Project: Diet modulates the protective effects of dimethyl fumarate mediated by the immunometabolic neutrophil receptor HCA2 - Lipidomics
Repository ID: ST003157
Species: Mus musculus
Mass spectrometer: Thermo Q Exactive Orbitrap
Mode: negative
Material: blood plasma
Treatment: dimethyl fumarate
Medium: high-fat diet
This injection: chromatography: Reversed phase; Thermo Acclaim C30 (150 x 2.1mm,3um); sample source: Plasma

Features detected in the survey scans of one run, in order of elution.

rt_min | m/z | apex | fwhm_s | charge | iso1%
3.97 | 608.2644 | 4.8e5 | 10 | - | -
3.97 | 2342.4039 | 4.3e5 | 10 | 1 | 140
3.97 | 714.2923 | 3.0e5 | 17 | - | -
3.97 | 522.3192 | 2.9e5 | 6 | - | -
3.97 | 1390.7220 | 2.6e5 | 12 | 1 | 74
3.97 | 419.2561 | 2.6e5 | 12 | - | -
3.97 | 361.1629 | 2.6e5 | 29 | - | -
3.97 | 465.3574 | 2.4e5 | 12 | - | -
3.97 | 1221.6828 | 2.1e5 | 13 | - | -
3.97 | 1173.7306 | 2.1e5 | 12 | - | -
3.97 | 2197.4069 | 2.1e5 | 15 | - | -
3.97 | 668.2856 | 1.6e5 | 17 | - | -
4.02 | 1105.7402 | 5.0e5 | 12 | 1 | 63
4.02 | 1081.6963 | 4.6e5 | 13 | 1 | 70
4.02 | 1149.6825 | 4.5e5 | 15 | - | -
4.02 | 509.2882 | 4.2e5 | 10 | - | -
4.02 | 1605.0560 | 4.1e5 | 10 | 1 | 93
4.02 | 1031.7044 | 3.5e5 | 15 | - | -
4.02 | 1191.6492 | 3.0e5 | 18 | - | -
4.02 | 568.7207 | 2.6e5 | 8 | - | -
4.02 | 1108.7133 | 2.5e5 | 15 | 1 | 73
4.02 | 1203.7391 | 2.4e5 | 18 | 1 | 78
4.02 | 309.2791 | 2.3e5 | 15 | - | -
4.02 | 1673.0465 | 2.3e5 | 10 | 1 | 121
4.02 | 585.3511 | 2.1e5 | 20 | - | -
4.02 | 680.3752 | 2.0e5 | 22 | - | -
4.02 | 1741.0305 | 1.9e5 | 18 | - | -
4.02 | 716.2943 | 1.8e5 | 15 | - | -
4.02 | 816.5394 | 1.8e5 | 20 | - | -
4.02 | 1768.0434 | 1.7e5 | 18 | - | -
4.02 | 706.3438 | 1.6e5 | 22 | - | -
4.05 | 1061.6773 | 5.7e5 | 13 | 1 | 44
4.05 | 508.3716 | 4.7e5 | 15 | - | -
4.05 | 1596.0229 | 2.9e5 | 15 | - | -
4.05 | 1176.6967 | 2.5e5 | 18 | - | -
4.05 | 2411.3903 | 2.5e5 | 18 | - | -
4.05 | 437.2662 | 2.3e5 | 13 | - | -
4.05 | 867.3594 | 1.7e5 | 22 | - | -
4.05 | 1700.0558 | 1.7e5 | 13 | - | -
4.05 | 1230.7072 | 1.6e5 | 20 | - | -
4.09 | 1819.0471 | 6.2e5 | 22 | - | -
4.09 | 1071.6593 | 5.3e5 | 15 | 1 | 78
4.09 | 548.2963 | 5.1e5 | 9 | - | -
4.09 | 537.4154 | 4.6e5 | 11 | - | -
4.09 | 1185.7306 | 2.2e5 | 15 | - | -
4.14 | 772.3244 | 5.4e5 | 29 | 1 | 34
4.14 | 705.3402 | 3.8e5 | 28 | - | -
4.14 | 279.2328 | 2.9e5 | 8 | - | -
4.14 | 1139.6481 | 2.7e5 | 7 | - | -
4.14 | 347.2201 | 2.4e5 | 8 | - | -
4.14 | 713.1303 | 1.9e5 | 8 | - | -
4.14 | 1207.6369 | 1.8e5 | 7 | - | -
4.14 | 1431.6629 | 1.6e5 | 8 | - | -
4.14 | 694.3080 | 1.3e5 | 8 | - | -
4.18 | 840.3131 | 3.0e5 | 11 | 1 | 43
4.18 | 560.3735 | 6.9e4 | 8 | - | -
4.18 | 391.2469 | 5.8e4 | 7 | - | -
4.18 | 752.2611 | 5.7e4 | 7 | - | -
4.18 | 364.2106 | 5.4e4 | 7 | - | -
4.18 | 830.2848 | 5.0e4 | 8 | - | -
4.18 | 653.3401 | 4.5e4 | 8 | - | -
4.18 | 1071.3228 | 4.2e4 | 7 | 1 | 48
4.18 | 1377.6946 | 4.2e4 | 7 | - | -
4.18 | 457.0843 | 4.1e4 | 49 | - | -
4.18 | 1500.6532 | 3.7e4 | 7 | - | -
4.18 | 1310.7063 | 3.6e4 | 7 | - | -
4.20 | 825.1094 | 3.5e5 | 8 | 1 | 47
4.20 | 908.3012 | 1.9e5 | 11 | - | -
4.20 | 976.2891 | 1.4e5 | 10 | 1 | 43
4.20 | 344.9987 | 1.0e5 | 73 | - | -
4.20 | 990.3064 | 6.1e4 | 19 | - | -
4.20 | 409.3116 | 5.1e4 | 8 | - | -
4.20 | 1020.3154 | 4.9e4 | 8 | - | -
4.20 | 1058.2929 | 4.9e4 | 18 | - | -
4.20 | 797.1144 | 4.9e4 | 6 | - | -
4.20 | 963.5868 | 4.6e4 | 7 | - | -
4.23 | 398.2344 | 2.1e5 | 8 | 1 | 28
4.23 | 1044.2764 | 9.8e4 | 10 | 1 | 35
4.23 | 443.3156 | 7.4e4 | 13 | - | -
4.23 | 1112.2650 | 6.9e4 | 8 | - | -
4.23 | 541.3359 | 5.2e4 | 14 | - | -
4.23 | 834.2983 | 3.5e4 | 10 | - | -
4.25 | 655.1615 | 1.3e5 | 8 | 1 | 54
4.25 | 539.4337 | 5.5e4 | 9 | 1 | 37
4.25 | 401.3434 | 4.6e4 | 14 | - | -
4.25 | 842.0996 | 4.1e4 | 8 | - | -
4.28 | 396.2189 | 3.3e5 | 9 | 1 | 25
4.28 | 627.2220 | 1.4e5 | 9 | 1 | 32
4.28 | 649.2046 | 9.4e4 | 9 | 1 | 37
4.28 | 754.0771 | 7.1e4 | 8 | 1 | 64
4.28 | 673.2284 | 5.3e4 | 9 | - | -
4.28 | 875.5337 | 4.8e4 | 9 | 1 | 44
4.31 | 605.2404 | 2.6e5 | 9 | 1 | 34
4.31 | 589.4492 | 2.1e5 | 12 | 1 | 36
4.31 | 445.3332 | 1.9e5 | 23 | 1 | 28
4.31 | 329.2495 | 1.8e5 | 7 | 1 | 28
4.31 | 859.5398 | 1.6e5 | 7 | 1 | 61
4.31 | 467.3154 | 9.9e4 | 15 | 1 | 29
4.31 | 552.3689 | 7.5e4 | 9 | 1 | 26
4.31 | 492.3473 | 7.1e4 | 12 | 1 | 28
